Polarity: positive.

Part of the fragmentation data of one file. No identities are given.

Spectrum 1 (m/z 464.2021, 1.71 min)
464.1999 = 100%

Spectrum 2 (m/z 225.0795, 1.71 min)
225.0795 = 100%

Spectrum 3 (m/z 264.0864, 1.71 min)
264.0865 = 100%; 225.0795 = 92%; 225.5811 = 22%

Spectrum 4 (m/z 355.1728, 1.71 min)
355.1728 = 100%; 225.0795 = 66%; 350.2173 = 50%;
333.1908 = 48%; 315.1801 = 11%; 351.2202 = 9%;
334.1940 = 8%

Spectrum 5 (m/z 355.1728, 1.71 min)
355.1727 = 100%

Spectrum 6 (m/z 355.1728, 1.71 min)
355.1725 = 100%; 92.0302 = 10%

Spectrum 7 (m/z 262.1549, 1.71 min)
262.1549 = 100%

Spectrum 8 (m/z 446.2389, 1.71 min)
312.0971 = 100%; 446.2389 = 60%; 355.0449 = 33%

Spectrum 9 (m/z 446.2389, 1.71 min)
249.1493 = 100%; 231.1376 = 54%

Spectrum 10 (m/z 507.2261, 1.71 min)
79.0216 = 100%; 92.0270 = 26%

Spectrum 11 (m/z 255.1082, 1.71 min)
255.1082 = 100%; 213.1849 = 87%; 177.1637 = 82%;
195.1744 = 58%; 214.1881 = 13%; 178.1671 = 11%;
196.1777 = 8%

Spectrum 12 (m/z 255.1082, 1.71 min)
194.9614 = 100%; 176.9508 = 60%; 148.9559 = 60%;
132.9608 = 53%; 150.9713 = 49%; 216.1015 = 34%;
177.0073 = 26%; 207.0960 = 24%; 98.9756 = 23%;
225.1067 = 18%; 177.1642 = 18%; 158.9971 = 17%;
121.1013 = 16%; 79.0216 = 16%; 92.0299 = 14%

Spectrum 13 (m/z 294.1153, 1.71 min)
294.1153 = 100%; 255.1082 = 92%; 213.1849 = 81%;
177.1637 = 76%; 195.1744 = 53%; 292.0996 = 36%;
214.1881 = 12%; 178.1671 = 10%; 254.1012 = 10%;
196.1777 = 8%; 256.1059 = 7%

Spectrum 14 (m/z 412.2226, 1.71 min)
176.0087 = 100%; 393.2482 = 71%; 256.9598 = 69%;
301.9575 = 66%; 240.9874 = 55%; 319.0015 = 41%;
273.9625 = 27%; 177.0063 = 18%; 300.0518 = 17%;
394.2518 = 16%; 255.1081 = 15%; 294.1153 = 14%;
219.0101 = 14%; 213.1848 = 12%; 219.9725 = 12%;
375.2377 = 12%; 177.1637 = 11%; 183.9948 = 10%;
191.9776 = 10%; 339.0588 = 10%; 247.0049 = 9%;
204.0002 = 8%

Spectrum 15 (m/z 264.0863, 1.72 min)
186.0727 = 100%; 93.0701 = 96%; 158.9533 = 58%;
194.9996 = 57%; 79.0216 = 57%; 135.1169 = 57%;
158.9963 = 52%; 107.0856 = 51%; 177.0666 = 49%

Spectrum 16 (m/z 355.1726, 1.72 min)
355.1734 = 100%; 355.0429 = 37%

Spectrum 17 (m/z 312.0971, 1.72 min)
312.0971 = 100%

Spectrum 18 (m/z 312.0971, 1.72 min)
273.0899 = 100%; 79.0216 = 95%; 92.0265 = 42%;
176.9895 = 35%

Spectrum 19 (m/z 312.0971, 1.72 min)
79.0217 = 100%; 273.0896 = 80%

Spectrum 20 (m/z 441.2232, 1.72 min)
441.2229 = 100%

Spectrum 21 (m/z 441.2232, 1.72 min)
92.0270 = 100%; 357.1805 = 90%; 164.1072 = 56%

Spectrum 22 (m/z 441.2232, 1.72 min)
357.1805 = 100%; 86.0968 = 62%

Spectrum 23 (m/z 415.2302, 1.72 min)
415.2303 = 100%

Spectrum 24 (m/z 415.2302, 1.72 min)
415.2302 = 100%; 92.0291 = 5%

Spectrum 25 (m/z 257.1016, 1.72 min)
257.1016 = 100%; 235.0468 = 25%; 225.0753 = 15%

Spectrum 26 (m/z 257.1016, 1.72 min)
196.9563 = 100%; 150.9510 = 70%; 134.9560 = 69%;
178.9458 = 54%; 152.9666 = 51%; 168.9615 = 29%;
61.0113 = 7%; 165.0544 = 7%; 79.0216 = 6%;
207.0650 = 5%; 179.0702 = 5%; 225.0758 = 5%;
119.0491 = 4%; 219.9721 = 4%; 72.9376 = 4%;
89.9402 = 3%; 90.9479 = 3%; 91.0543 = 3%;
147.0437 = 3%; 137.0596 = 3%; 193.0496 = 2%;
212.9695 = 2%

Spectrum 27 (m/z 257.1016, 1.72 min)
196.9563 = 100%; 150.9509 = 72%; 134.9559 = 60%;
178.9457 = 56%; 152.9665 = 51%; 168.9614 = 33%;
165.0546 = 11%; 179.0700 = 9%; 119.0489 = 6%;
79.0216 = 6%; 225.0757 = 6%; 61.0113 = 6%;
207.0650 = 5%; 219.9722 = 5%; 147.0442 = 5%;
193.0495 = 4%; 90.9478 = 4%; 72.9375 = 4%;
91.0545 = 3%; 137.0595 = 3%; 89.9398 = 3%;
151.0390 = 3%

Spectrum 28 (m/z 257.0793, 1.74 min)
176.0093 = 100%; 240.9883 = 54%; 177.0069 = 19%;
219.0108 = 13%; 219.9733 = 10%; 247.0057 = 9%;
183.9954 = 9%; 191.9782 = 9%; 204.0008 = 7%;
223.9442 = 7%; 221.0064 = 7%; 228.9658 = 5%;
242.9837 = 5%; 179.0176 = 4%; 162.9737 = 4%;
178.0054 = 4%; 254.9654 = 4%; 236.9760 = 3%;
217.0152 = 3%; 178.9462 = 3%; 241.9911 = 3%;
195.9493 = 3%

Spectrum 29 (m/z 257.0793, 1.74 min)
196.9572 = 100%; 150.9516 = 66%; 134.9565 = 55%;
178.9464 = 54%; 152.9673 = 51%; 168.9621 = 29%;
79.0220 = 6%; 61.0115 = 6%; 219.9732 = 5%;
90.9483 = 4%; 72.9378 = 3%; 89.9405 = 3%;
175.9840 = 2%; 212.9710 = 2%

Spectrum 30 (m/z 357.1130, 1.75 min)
357.1129 = 100%

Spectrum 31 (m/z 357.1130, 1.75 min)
318.1055 = 100%; 147.1168 = 37%; 318.6085 = 26%;
249.0279 = 19%

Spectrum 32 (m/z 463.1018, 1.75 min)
300.0518 = 100%; 339.0588 = 51%; 463.1019 = 38%;
308.0378 = 25%; 301.0504 = 17%; 340.0575 = 13%;
261.0444 = 9%; 432.0811 = 9%; 424.0945 = 7%;
459.0401 = 6%; 292.0631 = 5%; 443.0678 = 4%;
309.0369 = 4%; 377.1345 = 4%; 302.0484 = 3%;
344.1337 = 3%; 341.0559 = 3%; 347.0451 = 2%

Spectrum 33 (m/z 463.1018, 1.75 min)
79.0217 = 100%; 261.0446 = 15%; 443.0679 = 11%;
300.0517 = 10%; 461.0786 = 7%; 146.0069 = 6%;
385.0883 = 6%; 415.0732 = 6%; 263.0632 = 5%;
116.0055 = 5%; 424.0958 = 4%; 203.0587 = 4%;
397.0608 = 4%; 401.0758 = 3%; 383.0653 = 3%;
355.0701 = 3%; 245.0524 = 3%; 337.0591 = 3%;
270.0500 = 3%; 92.0257 = 2%; 387.0764 = 2%;
134.9792 = 2%

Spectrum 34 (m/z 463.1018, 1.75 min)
79.0217 = 100%; 261.0449 = 22%

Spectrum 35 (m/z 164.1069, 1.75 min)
164.1069 = 100%

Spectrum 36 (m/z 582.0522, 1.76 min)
300.0518 = 100%; 339.0588 = 51%; 463.1019 = 38%;
308.0378 = 25%; 582.0522 = 17%; 301.0504 = 17%;
537.0546 = 14%; 340.0575 = 13%; 471.0883 = 12%;
464.1020 = 10%; 261.0444 = 9%; 502.1083 = 9%;
432.0811 = 9%; 424.0945 = 7%; 521.0824 = 6%;
459.0401 = 6%; 500.0676 = 5%; 472.0884 = 5%;
405.1213 = 5%; 443.0678 = 4%; 309.0369 = 4%;
538.0576 = 4%

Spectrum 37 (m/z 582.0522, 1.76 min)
504.0385 = 100%; 522.0459 = 22%; 196.9568 = 14%;
414.0427 = 14%

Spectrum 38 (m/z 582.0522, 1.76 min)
504.0383 = 100%; 522.0493 = 22%; 386.0436 = 17%;
222.9688 = 16%; 414.0426 = 16%; 55.9352 = 14%;
280.0396 = 13%; 251.0007 = 11%; 178.9461 = 11%

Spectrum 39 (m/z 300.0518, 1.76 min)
300.0518 = 100%; 261.0444 = 9%; 282.0594 = 2%;
262.0438 = 1%

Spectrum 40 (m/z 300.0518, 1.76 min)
79.0217 = 100%; 116.0052 = 22%; 146.0069 = 15%;
221.9481 = 10%; 62.0192 = 6%; 203.0587 = 6%;
137.0012 = 6%; 263.0624 = 5%; 125.0106 = 3%;
239.9601 = 3%; 92.0283 = 3%; 63.9984 = 3%;
152.9895 = 2%; 61.0114 = 2%; 245.0514 = 2%

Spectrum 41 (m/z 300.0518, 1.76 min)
79.0217 = 100%; 116.0052 = 21%; 146.0069 = 12%;
263.0621 = 6%; 221.9475 = 6%; 203.0591 = 5%;
62.0191 = 5%; 125.0104 = 4%; 61.0114 = 3%;
137.0019 = 3%; 134.9789 = 3%; 63.9984 = 3%;
107.0003 = 2%; 152.9900 = 2%; 239.9593 = 2%;
261.0458 = 2%

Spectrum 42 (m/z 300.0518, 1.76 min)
79.0217 = 100%; 221.9483 = 44%; 62.0192 = 36%;
147.0807 = 28%; 116.0051 = 17%; 195.0005 = 14%;
61.0114 = 12%; 239.9594 = 12%; 146.0069 = 9%;
177.9589 = 8%; 203.0595 = 7%; 159.9478 = 6%;
222.0565 = 6%; 176.9901 = 6%; 119.0857 = 6%;
69.9346 = 6%; 221.9129 = 5%; 263.0614 = 5%;
261.0444 = 5%

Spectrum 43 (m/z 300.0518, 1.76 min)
79.0217 = 100%; 221.9483 = 97%; 62.0192 = 79%;
239.9576 = 28%; 61.0113 = 27%; 147.0806 = 24%;
177.9579 = 23%; 116.0052 = 21%; 221.9120 = 20%;
92.0294 = 13%; 194.9992 = 12%; 198.9557 = 11%

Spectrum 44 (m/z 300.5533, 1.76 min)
79.0217 = 100%; 116.0052 = 23%; 221.9481 = 13%;
62.0192 = 11%; 146.0067 = 11%; 61.0113 = 10%;
203.0589 = 7%; 263.0616 = 6%; 180.9843 = 6%;
147.0810 = 5%; 81.0174 = 5%; 125.0111 = 4%;
63.9983 = 4%; 137.0018 = 4%; 194.9997 = 4%;
152.9893 = 3%; 92.0252 = 3%; 222.9105 = 3%;
117.0032 = 3%; 134.9794 = 3%; 185.0486 = 3%;
239.9593 = 3%

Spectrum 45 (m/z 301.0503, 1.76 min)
79.0218 = 100%; 180.9838 = 23%; 147.0812 = 17%;
223.9441 = 16%; 116.0053 = 15%; 62.0191 = 15%;
61.0113 = 14%; 81.0175 = 14%; 222.9109 = 12%;
162.9744 = 9%; 84.9602 = 9%

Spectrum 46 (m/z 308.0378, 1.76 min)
79.0217 = 100%; 144.9879 = 53%; 123.9915 = 15%;
168.9616 = 13%; 261.0244 = 11%; 150.9511 = 9%;
114.9862 = 6%; 153.9933 = 5%; 62.0192 = 4%;
63.9984 = 4%; 61.0114 = 3%; 80.0250 = 3%;
92.0296 = 2%

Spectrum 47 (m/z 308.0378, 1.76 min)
79.0217 = 100%; 144.9879 = 53%; 123.9915 = 14%;
261.0242 = 13%; 168.9616 = 13%; 150.9511 = 10%;
153.9931 = 5%; 61.0113 = 4%; 62.0192 = 4%;
114.9860 = 4%; 63.9985 = 4%

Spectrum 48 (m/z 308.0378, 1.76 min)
79.0217 = 100%; 144.9879 = 53%; 123.9915 = 13%;
261.0242 = 11%; 168.9616 = 11%; 150.9512 = 10%;
153.9932 = 8%; 62.0191 = 4%; 63.9983 = 4%;
61.0113 = 4%; 92.0264 = 3%; 114.9861 = 3%;
279.0370 = 3%; 91.0545 = 3%; 80.0250 = 2%

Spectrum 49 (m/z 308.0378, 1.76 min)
79.0217 = 100%; 144.9878 = 40%; 168.9618 = 11%;
91.0546 = 10%; 123.9913 = 9%; 261.0258 = 9%;
150.9509 = 5%; 92.0259 = 5%; 279.0387 = 5%

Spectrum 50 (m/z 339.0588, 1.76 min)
79.0217 = 100%; 146.0070 = 66%; 116.0052 = 46%;
137.0017 = 19%; 261.0448 = 15%; 125.0106 = 11%;
176.0087 = 10%; 106.9998 = 8%; 263.0626 = 6%;
203.0593 = 4%; 300.0513 = 3%; 245.0522 = 3%;
270.0504 = 2%

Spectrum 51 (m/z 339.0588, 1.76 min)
79.0217 = 100%; 146.0070 = 68%; 116.0052 = 54%;
137.0016 = 22%; 261.0447 = 15%; 176.0085 = 11%;
125.0105 = 9%; 106.9998 = 8%; 263.0624 = 6%;
203.0587 = 4%; 300.0507 = 3%; 97.9944 = 3%;
337.0596 = 3%; 245.0516 = 3%; 134.9788 = 2%;
270.0511 = 2%; 63.9983 = 2%; 152.9896 = 2%

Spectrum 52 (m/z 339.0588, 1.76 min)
79.0217 = 100%; 146.0070 = 60%; 116.0052 = 47%;
137.0016 = 20%; 261.0444 = 12%; 176.0088 = 10%;
125.0105 = 8%; 107.0000 = 7%; 263.0628 = 6%;
203.0594 = 4%; 97.9943 = 3%; 245.0516 = 3%;
63.9983 = 3%; 337.0606 = 2%

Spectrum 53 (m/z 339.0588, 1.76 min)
79.0217 = 100%; 146.0070 = 61%; 116.0052 = 46%;
137.0015 = 16%; 261.0442 = 16%; 176.0085 = 14%;
125.0106 = 11%; 263.0616 = 6%; 106.9999 = 5%;
92.0273 = 4%; 203.0597 = 4%; 300.0525 = 3%;
245.0515 = 3%; 337.0609 = 2%

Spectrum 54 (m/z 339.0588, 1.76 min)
79.0218 = 100%; 146.0070 = 74%; 116.0052 = 49%;
137.0017 = 22%; 92.0270 = 17%; 261.0453 = 15%;
125.0108 = 12%; 176.0092 = 11%; 263.0634 = 7%

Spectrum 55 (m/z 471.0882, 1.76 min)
300.0518 = 100%; 339.0588 = 51%; 463.1019 = 38%;
308.0378 = 25%; 301.0504 = 17%; 340.0575 = 13%;
471.0883 = 12%; 464.1020 = 10%; 261.0444 = 9%;
432.0811 = 9%; 424.0945 = 7%; 459.0401 = 6%;
443.0678 = 4%; 309.0369 = 4%; 377.1345 = 4%;
302.0484 = 3%; 341.0559 = 3%; 347.0451 = 2%

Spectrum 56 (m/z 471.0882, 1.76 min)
79.0217 = 100%; 459.0403 = 34%; 144.9879 = 29%;
261.0243 = 14%; 92.0282 = 7%; 150.9513 = 5%;
168.9619 = 5%; 460.0433 = 4%

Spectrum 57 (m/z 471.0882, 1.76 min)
79.0217 = 100%; 459.0409 = 26%; 144.9879 = 23%;
261.0240 = 13%

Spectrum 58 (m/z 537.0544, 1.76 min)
463.1018 = 100%; 537.0546 = 35%; 464.1017 = 25%;
292.0631 = 12%; 500.0678 = 9%; 344.1337 = 7%;
293.0612 = 4%; 465.1028 = 3%; 502.0683 = 3%;
501.0705 = 2%

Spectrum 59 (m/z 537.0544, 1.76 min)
459.0403 = 100%; 261.0242 = 52%; 150.9513 = 11%;
279.0353 = 10%

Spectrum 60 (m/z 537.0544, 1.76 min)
459.0407 = 100%; 261.0240 = 55%; 150.9514 = 23%;
168.9613 = 11%

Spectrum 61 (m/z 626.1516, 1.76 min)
300.0518 = 100%; 339.0588 = 51%; 463.1019 = 38%;
308.0378 = 25%; 582.0522 = 17%; 301.0503 = 16%;
537.0546 = 14%; 340.0575 = 13%; 471.0883 = 12%;
464.1020 = 10%; 626.1520 = 10%; 261.0444 = 9%;
502.1083 = 9%; 432.0811 = 9%; 424.0945 = 7%;
587.1443 = 7%; 521.0824 = 6%; 459.0401 = 6%;
595.1309 = 6%; 472.0884 = 5%; 583.0551 = 5%;
443.0678 = 4%

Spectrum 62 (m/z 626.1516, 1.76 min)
424.0946 = 100%; 548.1348 = 50%; 385.0883 = 44%;
443.0693 = 43%; 383.0643 = 29%; 401.0748 = 27%

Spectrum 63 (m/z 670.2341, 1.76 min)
300.0518 = 100%; 339.0588 = 51%; 463.1019 = 38%;
308.0378 = 25%; 582.0522 = 17%; 301.0503 = 16%;
537.0546 = 14%; 340.0575 = 13%; 471.0883 = 12%;
670.2341 = 12%; 464.1020 = 10%; 626.1520 = 10%;
261.0444 = 9%; 502.1083 = 9%; 432.0811 = 9%;
424.0945 = 7%; 587.1443 = 7%; 521.0824 = 6%;
459.0401 = 6%; 595.1309 = 6%; 472.0884 = 5%;
583.0551 = 5%
